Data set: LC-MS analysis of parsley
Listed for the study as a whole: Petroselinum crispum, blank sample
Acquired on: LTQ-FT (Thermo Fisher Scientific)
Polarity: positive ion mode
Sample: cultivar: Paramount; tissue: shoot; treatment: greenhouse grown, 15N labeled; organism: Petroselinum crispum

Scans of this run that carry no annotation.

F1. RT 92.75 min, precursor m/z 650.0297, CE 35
mz 271.146 intens 348
mz 376.143 intens 210
mz 391.464 intens 221
mz 427.387 intens 164
mz 429.479 intens 170
mz 443.209 intens 262
mz 445.316 intens 371
mz 457.354 intens 221
mz 459.076 intens 262
mz 463.393 intens 202
mz 519.284 intens 195
mz 561.708 intens 170
mz 575.108 intens 391
mz 587.675 intens 166
mz 589.405 intens 571
mz 591.598 intens 263
mz 593.413 intens 399
mz 605.427 intens 269
mz 615.654 intens 270
mz 617.536 intens 209
mz 631.413 intens 1000
mz 632.494 intens 815

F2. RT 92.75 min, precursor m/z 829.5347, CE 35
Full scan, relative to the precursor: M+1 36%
mz 250.210 intens 83
mz 295.121 intens 63
mz 339.260 intens 72
mz 366.416 intens 46
mz 406.760 intens 150
mz 421.505 intens 76
mz 427.313 intens 113
mz 448.367 intens 47
mz 503.439 intens 78
mz 507.195 intens 51
mz 515.538 intens 63
mz 614.516 intens 64
mz 634.587 intens 111
mz 656.153 intens 70
mz 666.519 intens 91
mz 700.410 intens 67
mz 709.259 intens 67
mz 730.415 intens 70
mz 769.818 intens 49
mz 796.258 intens 52
mz 798.524 intens 1000
mz 813.066 intens 245

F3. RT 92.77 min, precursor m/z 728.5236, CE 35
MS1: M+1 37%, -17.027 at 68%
mz 335.357 intens 76
mz 339.387 intens 53
mz 347.363 intens 53
mz 397.138 intens 53
mz 398.278 intens 59
mz 439.459 intens 76
mz 451.332 intens 81
mz 460.269 intens 105
mz 498.332 intens 78
mz 513.372 intens 138
mz 517.407 intens 48
mz 531.006 intens 67
mz 579.289 intens 57
mz 599.457 intens 1000
mz 654.356 intens 59
mz 668.140 intens 74
mz 675.498 intens 157
mz 683.702 intens 78
mz 692.883 intens 145
mz 710.552 intens 336
mz 711.327 intens 453
mz 713.440 intens 51

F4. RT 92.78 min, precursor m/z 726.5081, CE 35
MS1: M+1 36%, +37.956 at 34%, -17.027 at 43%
mz 337.149 intens 214
mz 358.914 intens 197
mz 434.318 intens 102
mz 482.464 intens 177
mz 529.502 intens 292
mz 530.674 intens 176
mz 531.406 intens 116
mz 537.344 intens 193
mz 546.397 intens 109
mz 592.323 intens 187
mz 596.475 intens 127
mz 597.479 intens 803
mz 599.726 intens 168
mz 620.389 intens 114
mz 637.302 intens 151
mz 639.102 intens 144
mz 651.429 intens 141
mz 682.598 intens 101
mz 695.700 intens 132
mz 707.733 intens 124
mz 708.801 intens 1000
mz 709.545 intens 128

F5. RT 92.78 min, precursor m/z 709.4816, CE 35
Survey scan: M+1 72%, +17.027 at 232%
mz 581.482 intens 33
mz 599.537 intens 1000
mz 651.506 intens 32
mz 693.670 intens 43

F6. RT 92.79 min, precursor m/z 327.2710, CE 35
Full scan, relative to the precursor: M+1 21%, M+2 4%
mz 143.159 intens 35
mz 156.142 intens 37
mz 214.177 intens 36
mz 249.171 intens 42
mz 250.156 intens 45
mz 282.336 intens 44
mz 292.228 intens 37
mz 310.194 intens 1000
mz 311.149 intens 56

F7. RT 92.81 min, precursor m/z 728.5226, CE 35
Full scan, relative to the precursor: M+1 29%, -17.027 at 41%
mz 271.072 intens 132
mz 308.999 intens 76
mz 317.250 intens 76
mz 318.132 intens 88
mz 322.378 intens 126
mz 433.054 intens 76
mz 470.452 intens 127
mz 481.538 intens 175
mz 513.397 intens 182
mz 528.281 intens 85
mz 531.516 intens 563
mz 535.195 intens 79
mz 549.644 intens 266
mz 586.362 intens 91
mz 599.554 intens 1000
mz 667.358 intens 125
mz 684.622 intens 104
mz 692.815 intens 145
mz 693.434 intens 206
mz 710.402 intens 463
mz 711.121 intens 743
mz 711.799 intens 73

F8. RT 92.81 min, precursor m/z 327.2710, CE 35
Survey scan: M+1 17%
mz 123.094 intens 42
mz 136.993 intens 43
mz 141.154 intens 36
mz 197.000 intens 44
mz 229.199 intens 32
mz 244.903 intens 35
mz 250.928 intens 141
mz 252.888 intens 190
mz 255.208 intens 99
mz 269.110 intens 35
mz 283.259 intens 57
mz 293.191 intens 53
mz 297.152 intens 71
mz 298.263 intens 34
mz 301.050 intens 43
mz 311.215 intens 1000

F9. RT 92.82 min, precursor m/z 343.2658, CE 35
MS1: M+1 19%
mz 122.996 intens 44
mz 175.046 intens 35
mz 249.212 intens 38
mz 301.324 intens 41
mz 307.231 intens 49
mz 325.160 intens 1000

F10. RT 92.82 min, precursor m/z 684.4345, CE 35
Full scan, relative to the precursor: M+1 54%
mz 269.789 intens 132
mz 283.004 intens 172
mz 287.169 intens 206
mz 292.770 intens 139
mz 319.820 intens 208
mz 355.153 intens 254
mz 396.329 intens 147
mz 429.069 intens 259
mz 487.433 intens 377
mz 498.454 intens 349
mz 512.714 intens 271
mz 550.107 intens 208
mz 553.528 intens 200
mz 568.449 intens 329
mz 602.039 intens 200
mz 624.579 intens 147
mz 636.284 intens 150
mz 638.388 intens 389
mz 648.793 intens 324
mz 649.615 intens 282
mz 666.525 intens 1000
mz 667.364 intens 167

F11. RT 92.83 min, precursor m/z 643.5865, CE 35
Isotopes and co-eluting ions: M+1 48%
mz 281.965 intens 146
mz 282.905 intens 134
mz 321.736 intens 133
mz 322.749 intens 206
mz 325.224 intens 193
mz 336.271 intens 619
mz 379.192 intens 353
mz 409.410 intens 244
mz 417.412 intens 219
mz 423.514 intens 137
mz 427.307 intens 132
mz 497.677 intens 157
mz 505.543 intens 153
mz 511.331 intens 407
mz 583.505 intens 127
mz 585.487 intens 157
mz 591.048 intens 254
mz 598.513 intens 244
mz 612.139 intens 145
mz 613.282 intens 197
mz 626.284 intens 1000
mz 627.123 intens 414

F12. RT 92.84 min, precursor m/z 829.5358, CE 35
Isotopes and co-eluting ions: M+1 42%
mz 254.285 intens 38
mz 259.116 intens 58
mz 396.333 intens 36
mz 429.823 intens 69
mz 441.101 intens 34
mz 502.593 intens 60
mz 521.383 intens 82
mz 549.294 intens 152
mz 565.338 intens 94
mz 582.800 intens 35
mz 615.413 intens 73
mz 629.193 intens 48
mz 643.573 intens 56
mz 665.718 intens 56
mz 667.481 intens 117
mz 691.282 intens 63
mz 713.317 intens 64
mz 727.633 intens 82
mz 741.237 intens 115
mz 783.604 intens 77
mz 797.428 intens 1000
mz 811.732 intens 35

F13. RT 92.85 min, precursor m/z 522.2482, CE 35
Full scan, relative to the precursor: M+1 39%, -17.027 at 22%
mz 184.956 intens 125
mz 226.949 intens 140
mz 231.036 intens 85
mz 270.329 intens 94
mz 271.230 intens 83
mz 301.174 intens 67
mz 336.209 intens 70
mz 338.962 intens 68
mz 364.148 intens 124
mz 401.220 intens 83
mz 405.262 intens 74
mz 406.389 intens 122
mz 407.161 intens 73
mz 412.776 intens 72
mz 420.054 intens 89
mz 441.104 intens 94
mz 448.059 intens 82
mz 460.923 intens 130
mz 494.502 intens 182
mz 503.659 intens 159
mz 504.495 intens 719
mz 505.321 intens 1000

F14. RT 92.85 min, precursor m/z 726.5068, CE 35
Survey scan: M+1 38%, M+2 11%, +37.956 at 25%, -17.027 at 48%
mz 238.220 intens 74
mz 330.052 intens 66
mz 363.288 intens 79
mz 364.373 intens 138
mz 377.201 intens 77
mz 395.369 intens 82
mz 434.364 intens 105
mz 445.390 intens 91
mz 484.224 intens 89
mz 505.541 intens 85
mz 526.195 intens 82
mz 542.639 intens 205
mz 549.454 intens 70
mz 575.640 intens 191
mz 584.815 intens 410
mz 594.352 intens 98
mz 597.556 intens 1000
mz 609.494 intens 118
mz 612.411 intens 68
mz 695.238 intens 218
mz 707.852 intens 293
mz 709.135 intens 623

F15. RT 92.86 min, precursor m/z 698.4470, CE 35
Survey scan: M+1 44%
mz 273.155 intens 194
mz 337.228 intens 211
mz 355.025 intens 245
mz 393.679 intens 170
mz 469.179 intens 383
mz 485.183 intens 337
mz 493.350 intens 218
mz 499.084 intens 183
mz 502.396 intens 449
mz 511.419 intens 498
mz 541.428 intens 365
mz 594.518 intens 248
mz 599.419 intens 185
mz 623.173 intens 166
mz 639.246 intens 198
mz 641.513 intens 471
mz 646.554 intens 363
mz 664.535 intens 171
mz 665.488 intens 254
mz 669.691 intens 389
mz 681.395 intens 1000
mz 682.205 intens 161

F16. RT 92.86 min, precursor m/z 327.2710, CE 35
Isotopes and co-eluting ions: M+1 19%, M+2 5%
mz 213.250 intens 49
mz 228.158 intens 31
mz 250.204 intens 82
mz 269.082 intens 38
mz 282.246 intens 52
mz 310.195 intens 1000
mz 311.113 intens 53

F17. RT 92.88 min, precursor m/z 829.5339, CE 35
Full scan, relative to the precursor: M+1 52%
mz 253.278 intens 57
mz 288.223 intens 57
mz 389.393 intens 44
mz 391.362 intens 53
mz 411.501 intens 65
mz 447.707 intens 83
mz 503.386 intens 164
mz 518.583 intens 46
mz 521.280 intens 211
mz 525.010 intens 130
mz 551.540 intens 62
mz 593.225 intens 53
mz 595.449 intens 75
mz 639.200 intens 79
mz 642.605 intens 44
mz 667.426 intens 55
mz 699.605 intens 98
mz 713.468 intens 91
mz 723.521 intens 42
mz 769.422 intens 166
mz 797.425 intens 1000
mz 811.237 intens 101

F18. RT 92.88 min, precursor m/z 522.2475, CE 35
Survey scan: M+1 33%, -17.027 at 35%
mz 237.053 intens 115
mz 268.831 intens 76
mz 305.170 intens 71
mz 309.701 intens 119
mz 319.100 intens 65
mz 320.166 intens 59
mz 364.335 intens 81
mz 377.939 intens 66
mz 387.017 intens 59
mz 388.281 intens 190
mz 393.332 intens 89
mz 399.174 intens 79
mz 400.324 intens 77
mz 404.283 intens 78
mz 461.690 intens 114
mz 462.651 intens 346
mz 474.722 intens 62
mz 476.160 intens 148
mz 479.471 intens 62
mz 486.815 intens 85
mz 504.251 intens 770
mz 505.168 intens 1000

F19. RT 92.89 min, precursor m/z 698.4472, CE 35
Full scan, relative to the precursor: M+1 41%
mz 209.119 intens 208
mz 235.134 intens 267
mz 311.274 intens 245
mz 323.142 intens 224
mz 345.266 intens 176
mz 364.292 intens 543
mz 369.352 intens 222
mz 465.130 intens 178
mz 482.342 intens 248
mz 483.557 intens 214
mz 493.312 intens 165
mz 499.543 intens 163
mz 501.401 intens 194
mz 502.335 intens 651
mz 551.016 intens 221
mz 625.544 intens 328
mz 639.303 intens 220
mz 646.494 intens 1000
mz 663.298 intens 275
mz 671.049 intens 197
mz 681.330 intens 902
mz 682.422 intens 603

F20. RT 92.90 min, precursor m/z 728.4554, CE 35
mz 250.317 intens 211
mz 296.188 intens 189
mz 368.114 intens 116
mz 380.006 intens 120
mz 381.401 intens 123
mz 457.426 intens 138
mz 460.478 intens 126
mz 477.477 intens 115
mz 489.445 intens 148
mz 513.357 intens 309
mz 517.215 intens 221
mz 527.482 intens 150
mz 531.479 intens 662
mz 544.373 intens 175
mz 597.717 intens 140
mz 599.477 intens 1000
mz 610.315 intens 131
mz 615.317 intens 125
mz 643.523 intens 109
mz 675.229 intens 182
mz 709.955 intens 603
mz 711.083 intens 886

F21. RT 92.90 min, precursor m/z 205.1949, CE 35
mz 81.031 intens 81
mz 92.958 intens 33
mz 94.933 intens 296
mz 97.047 intens 30
mz 106.926 intens 103
mz 109.081 intens 456
mz 111.101 intens 34
mz 121.067 intens 390
mz 123.091 intens 231
mz 126.982 intens 31
mz 135.000 intens 642
mz 149.128 intens 1000
mz 163.078 intens 246
mz 176.947 intens 62
mz 187.111 intens 86

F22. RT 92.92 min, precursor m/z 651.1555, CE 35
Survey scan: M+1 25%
mz 270.994 intens 1000
mz 433.049 intens 42
mz 519.091 intens 588
mz 564.982 intens 52

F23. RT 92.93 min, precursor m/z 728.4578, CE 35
mz 273.241 intens 109
mz 379.203 intens 115
mz 409.981 intens 153
mz 421.314 intens 142
mz 446.505 intens 125
mz 453.481 intens 123
mz 457.410 intens 147
mz 481.068 intens 121
mz 485.225 intens 170
mz 513.554 intens 277
mz 531.370 intens 525
mz 549.335 intens 193
mz 599.291 intens 799
mz 654.536 intens 195
mz 668.388 intens 115
mz 675.484 intens 159
mz 684.649 intens 107
mz 692.907 intens 349
mz 698.768 intens 115
mz 709.668 intens 133
mz 710.887 intens 1000
mz 721.831 intens 132

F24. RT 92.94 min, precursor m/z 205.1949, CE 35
mz 80.957 intens 88
mz 92.951 intens 32
mz 95.011 intens 340
mz 106.993 intens 108
mz 109.035 intens 458
mz 110.994 intens 40
mz 121.048 intens 404
mz 123.017 intens 214
mz 135.065 intens 655
mz 149.105 intens 1000
mz 163.049 intens 283
mz 177.129 intens 69
mz 187.054 intens 72

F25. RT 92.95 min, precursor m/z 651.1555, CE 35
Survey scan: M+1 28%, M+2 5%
mz 271.052 intens 1000
mz 433.131 intens 65
mz 475.088 intens 33
mz 519.158 intens 627
mz 565.161 intens 66

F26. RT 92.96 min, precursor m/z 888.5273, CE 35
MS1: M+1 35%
mz 255.303 intens 194
mz 269.113 intens 335
mz 417.176 intens 257
mz 447.033 intens 138
mz 460.259 intens 291
mz 466.930 intens 138
mz 486.422 intens 194
mz 487.172 intens 209
mz 529.198 intens 875
mz 547.304 intens 139
mz 589.853 intens 131
mz 599.147 intens 130
mz 673.303 intens 1000
mz 687.712 intens 187
mz 711.389 intens 194
mz 725.958 intens 119
mz 753.388 intens 181
mz 760.186 intens 131
mz 796.383 intens 134
mz 799.731 intens 145
mz 828.119 intens 138
mz 856.262 intens 182

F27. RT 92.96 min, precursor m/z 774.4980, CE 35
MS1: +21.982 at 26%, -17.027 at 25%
mz 293.187 intens 673
mz 317.109 intens 924
mz 385.105 intens 903
mz 405.336 intens 422
mz 424.211 intens 451
mz 444.700 intens 399
mz 492.385 intens 898
mz 498.023 intens 689
mz 524.329 intens 628
mz 545.642 intens 1000
mz 560.209 intens 398
mz 563.766 intens 703
mz 585.169 intens 414
mz 594.414 intens 486
mz 612.024 intens 933
mz 612.977 intens 386
mz 619.119 intens 506
mz 705.384 intens 383
mz 714.405 intens 460
mz 728.427 intens 856
mz 742.208 intens 567
mz 755.908 intens 644

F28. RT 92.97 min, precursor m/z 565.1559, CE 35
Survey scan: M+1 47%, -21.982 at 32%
mz 271.049 intens 1000
mz 403.214 intens 70
mz 433.141 intens 395
mz 505.459 intens 34
mz 507.360 intens 31
mz 546.255 intens 56
mz 547.317 intens 63

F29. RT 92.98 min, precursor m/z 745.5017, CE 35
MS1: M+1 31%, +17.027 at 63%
mz 272.222 intens 194
mz 360.910 intens 226
mz 383.132 intens 261
mz 399.160 intens 159
mz 415.372 intens 198
mz 441.375 intens 204
mz 447.149 intens 230
mz 459.481 intens 373
mz 485.224 intens 263
mz 489.121 intens 180
mz 491.292 intens 257
mz 533.562 intens 207
mz 579.345 intens 156
mz 583.310 intens 162
mz 615.287 intens 701
mz 650.226 intens 272
mz 657.288 intens 319
mz 659.402 intens 182
mz 671.664 intens 215
mz 692.319 intens 454
mz 717.214 intens 159
mz 727.432 intens 1000

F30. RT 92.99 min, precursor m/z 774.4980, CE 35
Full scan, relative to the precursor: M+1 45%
mz 308.250 intens 236
mz 325.234 intens 338
mz 394.378 intens 287
mz 414.486 intens 197
mz 450.909 intens 269
mz 456.243 intens 255
mz 460.392 intens 461
mz 467.041 intens 318
mz 481.078 intens 364
mz 488.094 intens 323
mz 492.375 intens 1000
mz 504.956 intens 196
mz 517.027 intens 192
mz 524.276 intens 327
mz 534.472 intens 318
mz 544.828 intens 205
mz 566.657 intens 273
mz 600.426 intens 281
mz 662.480 intens 417
mz 674.686 intens 299
mz 738.275 intens 253
mz 757.127 intens 378

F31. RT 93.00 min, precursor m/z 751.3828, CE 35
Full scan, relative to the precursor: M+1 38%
mz 571.458 intens 272
mz 589.272 intens 1000
mz 732.740 intens 32
mz 733.508 intens 32

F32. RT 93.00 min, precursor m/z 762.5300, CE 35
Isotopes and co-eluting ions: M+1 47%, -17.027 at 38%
mz 299.033 intens 257
mz 337.185 intens 250
mz 446.452 intens 240
mz 453.061 intens 357
mz 485.317 intens 631
mz 491.421 intens 760
mz 525.974 intens 312
mz 543.318 intens 381
mz 553.339 intens 380
mz 557.231 intens 585
mz 613.249 intens 429
mz 619.451 intens 240
mz 631.377 intens 268
mz 688.242 intens 602
mz 689.040 intens 249
mz 690.434 intens 469
mz 692.723 intens 296
mz 702.312 intens 346
mz 716.583 intens 1000
mz 730.771 intens 262
mz 744.165 intens 558
mz 745.419 intens 790

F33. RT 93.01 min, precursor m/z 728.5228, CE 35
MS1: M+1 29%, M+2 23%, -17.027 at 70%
mz 279.157 intens 280
mz 307.068 intens 237
mz 309.113 intens 304
mz 394.129 intens 252
mz 457.997 intens 181
mz 475.480 intens 256
mz 531.482 intens 184
mz 543.029 intens 251
mz 549.564 intens 277
mz 552.313 intens 203
mz 563.156 intens 308
mz 593.660 intens 195
mz 599.306 intens 456
mz 600.529 intens 766
mz 640.207 intens 192
mz 655.112 intens 544
mz 669.220 intens 584
mz 682.782 intens 303
mz 694.599 intens 376
mz 697.547 intens 267
mz 711.583 intens 1000
mz 712.417 intens 216

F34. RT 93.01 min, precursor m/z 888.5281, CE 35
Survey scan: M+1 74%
mz 309.319 intens 185
mz 341.361 intens 252
mz 363.238 intens 156
mz 377.204 intens 161
mz 481.145 intens 296
mz 498.883 intens 217
mz 530.546 intens 374
mz 543.808 intens 204
mz 558.839 intens 237
mz 589.203 intens 247
mz 609.380 intens 265
mz 656.900 intens 173
mz 660.210 intens 213
mz 673.168 intens 194
mz 674.177 intens 1000
mz 695.491 intens 194
mz 707.323 intens 321
mz 708.884 intens 172
mz 733.482 intens 174
mz 801.496 intens 335
mz 827.670 intens 440
mz 871.463 intens 859

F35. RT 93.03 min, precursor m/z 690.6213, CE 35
mz 309.315 intens 256
mz 354.348 intens 143
mz 384.172 intens 222
mz 405.922 intens 161
mz 440.423 intens 406
mz 453.190 intens 138
mz 475.391 intens 221
mz 492.394 intens 482
mz 524.828 intens 153
mz 565.246 intens 164
mz 585.456 intens 239
mz 598.322 intens 465
mz 599.248 intens 215
mz 618.755 intens 199
mz 622.439 intens 161
mz 630.105 intens 1000
mz 632.355 intens 139
mz 646.293 intens 183
mz 658.589 intens 465
mz 659.508 intens 251
mz 672.063 intens 621
mz 673.017 intens 225

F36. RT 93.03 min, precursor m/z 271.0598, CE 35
mz 152.990 intens 115
mz 162.991 intens 46
mz 203.068 intens 1000
mz 211.055 intens 34
mz 225.074 intens 114
mz 229.173 intens 44
mz 243.184 intens 52
mz 253.178 intens 165

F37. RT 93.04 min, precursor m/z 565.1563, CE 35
mz 271.155 intens 1000
mz 403.163 intens 42
mz 433.049 intens 407
mz 546.934 intens 92

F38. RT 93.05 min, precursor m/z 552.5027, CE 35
mz 165.019 intens 75
mz 169.019 intens 80
mz 183.185 intens 134
mz 220.254 intens 137
mz 221.147 intens 99
mz 222.911 intens 100
mz 247.308 intens 75
mz 312.240 intens 124
mz 348.297 intens 168
mz 404.494 intens 178
mz 452.471 intens 227
mz 465.886 intens 102
mz 468.189 intens 73
mz 492.283 intens 659
mz 493.678 intens 96
mz 498.051 intens 74
mz 503.231 intens 124
mz 508.471 intens 129
mz 509.325 intens 87
mz 534.493 intens 1000
mz 535.533 intens 106
mz 537.003 intens 105

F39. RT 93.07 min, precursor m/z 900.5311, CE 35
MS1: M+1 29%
mz 273.217 intens 184
mz 294.980 intens 439
mz 413.208 intens 198
mz 479.213 intens 279
mz 540.293 intens 274
mz 555.592 intens 321
mz 604.379 intens 265
mz 678.573 intens 239
mz 735.645 intens 317
mz 746.761 intens 428
mz 760.722 intens 545
mz 766.186 intens 259
mz 770.536 intens 1000
mz 813.387 intens 179
mz 839.387 intens 198
mz 841.966 intens 327
mz 843.203 intens 676
mz 846.993 intens 307
mz 856.914 intens 239
mz 860.751 intens 198
mz 881.985 intens 333
mz 883.264 intens 436

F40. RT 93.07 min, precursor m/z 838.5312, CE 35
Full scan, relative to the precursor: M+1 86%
mz 249.218 intens 265
mz 402.175 intens 433
mz 471.022 intens 989
mz 501.481 intens 1000
mz 513.286 intens 252
mz 518.482 intens 393
mz 535.301 intens 247
mz 568.382 intens 323
mz 575.463 intens 273
mz 595.764 intens 266
mz 599.452 intens 265
mz 608.483 intens 228
mz 623.526 intens 402
mz 632.276 intens 234
mz 656.829 intens 353
mz 666.420 intens 252
mz 674.661 intens 226
mz 723.345 intens 278
mz 750.251 intens 302
mz 779.367 intens 361
mz 792.564 intens 452
mz 794.138 intens 453

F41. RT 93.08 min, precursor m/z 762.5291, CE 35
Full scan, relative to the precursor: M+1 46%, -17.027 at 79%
mz 246.026 intens 572
mz 333.328 intens 661
mz 377.040 intens 349
mz 382.442 intens 305
mz 427.029 intens 270
mz 484.706 intens 299
mz 490.478 intens 284
mz 491.535 intens 275
mz 500.938 intens 521
mz 507.518 intens 269
mz 542.098 intens 372
mz 552.380 intens 361
mz 582.204 intens 313
mz 627.515 intens 467
mz 660.748 intens 519
mz 681.564 intens 365
mz 704.376 intens 780
mz 727.185 intens 837
mz 729.144 intens 309
mz 743.614 intens 1000
mz 744.489 intens 316
mz 745.383 intens 926

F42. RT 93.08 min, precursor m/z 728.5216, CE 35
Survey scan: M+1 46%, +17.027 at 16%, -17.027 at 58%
mz 253.208 intens 341
mz 359.298 intens 504
mz 390.324 intens 649
mz 501.477 intens 567
mz 527.581 intens 301
mz 532.263 intens 799
mz 533.459 intens 276
mz 541.539 intens 260
mz 550.522 intens 244
mz 587.449 intens 285
mz 593.177 intens 515
mz 597.488 intens 249
mz 599.533 intens 652
mz 600.639 intens 1000
mz 655.014 intens 278
mz 669.743 intens 277
mz 694.380 intens 455
mz 700.159 intens 506
mz 710.671 intens 550
mz 711.314 intens 443
mz 712.388 intens 589
mz 719.469 intens 236

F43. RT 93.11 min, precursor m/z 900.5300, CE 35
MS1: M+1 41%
mz 484.403 intens 226
mz 495.673 intens 407
mz 502.455 intens 464
mz 529.222 intens 323
mz 533.139 intens 513
mz 574.260 intens 644
mz 606.424 intens 400
mz 624.153 intens 211
mz 657.278 intens 212
mz 662.413 intens 255
mz 676.786 intens 226
mz 680.188 intens 481
mz 694.794 intens 494
mz 718.373 intens 168
mz 735.402 intens 150
mz 766.455 intens 240
mz 795.167 intens 168
mz 836.078 intens 407
mz 863.972 intens 356
mz 881.836 intens 1000
mz 882.543 intens 521
mz 883.355 intens 255

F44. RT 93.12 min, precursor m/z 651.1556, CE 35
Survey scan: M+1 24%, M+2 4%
mz 271.019 intens 884
mz 272.100 intens 1000
mz 433.980 intens 86
mz 475.951 intens 67
mz 502.041 intens 42
mz 519.108 intens 193
mz 520.215 intens 912
mz 550.250 intens 37
mz 566.094 intens 58
mz 591.452 intens 53
mz 592.444 intens 38
mz 633.379 intens 99
mz 634.419 intens 36

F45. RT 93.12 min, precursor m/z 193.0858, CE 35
mz 160.944 intens 1000

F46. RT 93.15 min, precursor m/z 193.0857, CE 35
mz 160.960 intens 1000

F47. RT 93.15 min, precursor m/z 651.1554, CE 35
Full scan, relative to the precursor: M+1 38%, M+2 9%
mz 271.075 intens 861
mz 272.067 intens 942
mz 476.276 intens 50
mz 502.112 intens 48
mz 519.004 intens 182
mz 520.168 intens 1000
mz 564.989 intens 46
mz 566.082 intens 79
mz 590.956 intens 44
mz 591.674 intens 46
mz 592.512 intens 60
mz 633.383 intens 119
mz 634.592 intens 74

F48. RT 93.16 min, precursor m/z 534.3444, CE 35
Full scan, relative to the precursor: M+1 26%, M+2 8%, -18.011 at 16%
mz 299.159 intens 172
mz 312.361 intens 148
mz 318.968 intens 182
mz 335.115 intens 192
mz 338.130 intens 191
mz 410.959 intens 160
mz 419.166 intens 217
mz 432.690 intens 175
mz 434.413 intens 143
mz 446.341 intens 228
mz 472.734 intens 181
mz 475.483 intens 187
mz 476.315 intens 186
mz 477.434 intens 175
mz 478.950 intens 254
mz 481.347 intens 180
mz 488.142 intens 172
mz 499.012 intens 391
mz 504.102 intens 149
mz 515.500 intens 188
mz 516.458 intens 719
mz 517.441 intens 1000

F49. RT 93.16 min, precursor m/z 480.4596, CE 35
mz 143.107 intens 89
mz 300.162 intens 74
mz 303.040 intens 76
mz 322.292 intens 220
mz 323.331 intens 174
mz 325.307 intens 85
mz 356.694 intens 78
mz 365.331 intens 91
mz 375.402 intens 141
mz 382.147 intens 66
mz 389.064 intens 66
mz 393.075 intens 104
mz 406.307 intens 68
mz 408.161 intens 153
mz 412.911 intens 123
mz 420.335 intens 74
mz 423.378 intens 180
mz 434.425 intens 435
mz 462.471 intens 1000
mz 463.449 intens 273
mz 466.000 intens 104
mz 471.288 intens 142

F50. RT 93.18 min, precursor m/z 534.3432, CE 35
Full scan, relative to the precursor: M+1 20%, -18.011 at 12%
mz 236.011 intens 200
mz 263.300 intens 143
mz 285.271 intens 146
mz 317.029 intens 191
mz 319.310 intens 134
mz 362.343 intens 139
mz 380.083 intens 239
mz 397.212 intens 167
mz 422.079 intens 146
mz 432.474 intens 267
mz 434.084 intens 135
mz 441.091 intens 144
mz 472.382 intens 281
mz 476.075 intens 280
mz 480.425 intens 227
mz 483.308 intens 185
mz 485.273 intens 407
mz 498.489 intens 313
mz 505.321 intens 233
mz 511.994 intens 152
mz 516.409 intens 1000
mz 517.185 intens 507

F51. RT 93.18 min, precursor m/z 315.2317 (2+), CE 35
mz 118.972 intens 77
mz 133.060 intens 85
mz 151.099 intens 326
mz 171.176 intens 35
mz 173.162 intens 797
mz 175.172 intens 1000
mz 255.071 intens 77
mz 265.268 intens 104
mz 279.234 intens 36
mz 283.192 intens 392
mz 285.081 intens 46
mz 296.532 intens 118
mz 297.210 intens 197

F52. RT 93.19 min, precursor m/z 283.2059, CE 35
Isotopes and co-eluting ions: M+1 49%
mz 109.001 intens 37
mz 132.971 intens 42
mz 134.988 intens 36
mz 149.102 intens 52
mz 157.041 intens 79
mz 159.005 intens 47
mz 169.089 intens 47
mz 171.075 intens 47
mz 173.045 intens 62
mz 183.182 intens 51
mz 195.239 intens 54
mz 197.116 intens 36
mz 209.168 intens 338
mz 213.147 intens 46
mz 223.077 intens 513
mz 225.215 intens 679
mz 227.214 intens 64
mz 237.177 intens 90
mz 241.046 intens 78
mz 247.277 intens 140
mz 255.240 intens 74
mz 265.176 intens 1000

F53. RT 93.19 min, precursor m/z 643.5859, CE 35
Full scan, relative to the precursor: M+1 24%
mz 254.802 intens 156
mz 267.059 intens 154
mz 299.300 intens 217
mz 363.085 intens 165
mz 366.186 intens 334
mz 393.134 intens 183
mz 445.341 intens 136
mz 459.239 intens 173
mz 462.469 intens 148
mz 491.970 intens 176
mz 497.579 intens 164
mz 550.551 intens 319
mz 568.075 intens 202
mz 569.194 intens 155
mz 580.158 intens 235
mz 581.627 intens 170
mz 583.526 intens 308
mz 599.293 intens 152
mz 607.471 intens 361
mz 611.291 intens 235
mz 624.431 intens 199
mz 625.545 intens 1000

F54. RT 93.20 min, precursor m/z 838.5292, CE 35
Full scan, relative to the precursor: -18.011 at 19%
mz 369.231 intens 199
mz 396.007 intens 778
mz 461.290 intens 260
mz 464.045 intens 260
mz 477.965 intens 464
mz 548.219 intens 363
mz 561.213 intens 211
mz 586.528 intens 323
mz 610.410 intens 317
mz 631.376 intens 378
mz 641.792 intens 393
mz 662.256 intens 351
mz 678.530 intens 524
mz 680.648 intens 214
mz 760.522 intens 239
mz 779.433 intens 318
mz 792.347 intens 976
mz 793.409 intens 1000
mz 795.866 intens 318
mz 797.474 intens 373
mz 807.361 intens 214
mz 820.459 intens 996

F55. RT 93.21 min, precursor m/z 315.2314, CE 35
mz 109.065 intens 36
mz 119.060 intens 31
mz 122.972 intens 58
mz 133.058 intens 135
mz 151.092 intens 340
mz 171.014 intens 40
mz 173.057 intens 1000
mz 175.137 intens 992
mz 185.069 intens 49
mz 191.170 intens 42
mz 205.109 intens 45
mz 231.119 intens 40
mz 255.270 intens 63
mz 265.223 intens 146
mz 269.252 intens 46
mz 271.134 intens 46
mz 273.173 intens 73
mz 283.155 intens 487
mz 297.266 intens 193
mz 300.195 intens 65

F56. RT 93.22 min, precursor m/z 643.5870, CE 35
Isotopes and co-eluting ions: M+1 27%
mz 222.969 intens 185
mz 282.867 intens 167
mz 311.262 intens 131
mz 323.157 intens 129
mz 371.177 intens 155
mz 375.325 intens 174
mz 409.706 intens 179
mz 425.429 intens 330
mz 441.048 intens 191
mz 453.354 intens 193
mz 461.458 intens 126
mz 469.289 intens 251
mz 483.390 intens 127
mz 545.159 intens 161
mz 567.226 intens 232
mz 575.571 intens 141
mz 583.323 intens 344
mz 584.623 intens 161
mz 585.447 intens 161
mz 593.253 intens 134
mz 607.621 intens 334
mz 625.288 intens 1000

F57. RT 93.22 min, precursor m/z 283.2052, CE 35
mz 94.937 intens 48
mz 120.928 intens 48
mz 133.048 intens 34
mz 157.094 intens 66
mz 159.180 intens 42
mz 165.002 intens 67
mz 169.129 intens 46
mz 171.121 intens 119
mz 173.102 intens 44
mz 177.026 intens 37
mz 183.033 intens 55
mz 209.179 intens 315
mz 213.177 intens 81
mz 223.194 intens 580
mz 225.124 intens 790
mz 226.872 intens 49
mz 237.149 intens 85
mz 241.126 intens 66
mz 247.261 intens 66
mz 255.256 intens 87
mz 265.164 intens 1000
mz 274.275 intens 39

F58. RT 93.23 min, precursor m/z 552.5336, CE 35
mz 170.987 intens 89
mz 286.300 intens 119
mz 293.210 intens 119
mz 308.121 intens 141
mz 361.424 intens 91
mz 436.385 intens 149
mz 453.499 intens 111
mz 458.458 intens 92
mz 464.525 intens 128
mz 471.230 intens 86
mz 479.228 intens 87
mz 488.912 intens 83
mz 492.272 intens 244
mz 493.399 intens 102
mz 495.112 intens 149
mz 498.886 intens 130
mz 508.427 intens 185
mz 515.969 intens 116
mz 516.728 intens 290
mz 521.519 intens 141
mz 534.344 intens 1000
mz 535.387 intens 610

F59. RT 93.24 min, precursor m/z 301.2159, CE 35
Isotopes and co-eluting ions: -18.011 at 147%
mz 160.990 intens 53
mz 163.147 intens 38
mz 171.039 intens 33
mz 182.930 intens 33
mz 213.252 intens 58
mz 225.103 intens 46
mz 227.246 intens 44
mz 233.157 intens 262
mz 243.196 intens 100
mz 255.223 intens 61
mz 259.133 intens 73
mz 265.120 intens 139
mz 283.227 intens 1000
mz 286.101 intens 727
mz 287.078 intens 135

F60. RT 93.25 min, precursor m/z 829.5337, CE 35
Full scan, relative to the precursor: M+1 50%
mz 406.917 intens 169
mz 417.247 intens 137
mz 428.679 intens 216
mz 488.396 intens 73
mz 510.198 intens 114
mz 516.228 intens 177
mz 521.613 intens 266
mz 541.102 intens 78
mz 550.154 intens 141
mz 590.380 intens 142
mz 612.958 intens 191
mz 614.672 intens 155
mz 638.286 intens 93
mz 641.709 intens 152
mz 666.104 intens 66
mz 703.174 intens 99
mz 769.837 intens 111
mz 783.274 intens 75
mz 784.894 intens 114
mz 798.344 intens 1000
mz 811.543 intens 83
mz 812.439 intens 246

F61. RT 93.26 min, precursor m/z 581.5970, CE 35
mz 221.074 intens 97
mz 239.239 intens 115
mz 263.161 intens 94
mz 320.765 intens 125
mz 368.161 intens 117
mz 373.373 intens 161
mz 393.404 intens 102
mz 413.945 intens 92
mz 417.197 intens 178
mz 423.309 intens 91
mz 449.544 intens 110
mz 475.543 intens 105
mz 491.352 intens 87
mz 493.301 intens 359
mz 503.516 intens 114
mz 507.444 intens 187
mz 521.421 intens 317
mz 523.239 intens 126
mz 525.410 intens 118
mz 545.398 intens 105
mz 563.335 intens 1000
mz 564.337 intens 88

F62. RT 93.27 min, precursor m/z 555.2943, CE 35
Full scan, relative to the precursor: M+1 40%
mz 263.320 intens 41
mz 322.903 intens 39
mz 341.288 intens 67
mz 342.836 intens 50
mz 367.243 intens 43
mz 371.246 intens 60
mz 385.163 intens 695
mz 387.211 intens 75
mz 389.328 intens 43
mz 423.231 intens 39
mz 425.378 intens 96
mz 464.316 intens 51
mz 481.248 intens 58
mz 495.317 intens 76
mz 497.321 intens 55
mz 509.392 intens 54
mz 513.300 intens 40
mz 519.222 intens 78
mz 523.101 intens 69
mz 525.407 intens 59
mz 537.406 intens 1000
mz 538.318 intens 86

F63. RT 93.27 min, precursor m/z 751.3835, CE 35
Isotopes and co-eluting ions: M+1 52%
mz 571.519 intens 52
mz 572.469 intens 154
mz 589.528 intens 230
mz 590.338 intens 1000
mz 734.435 intens 46
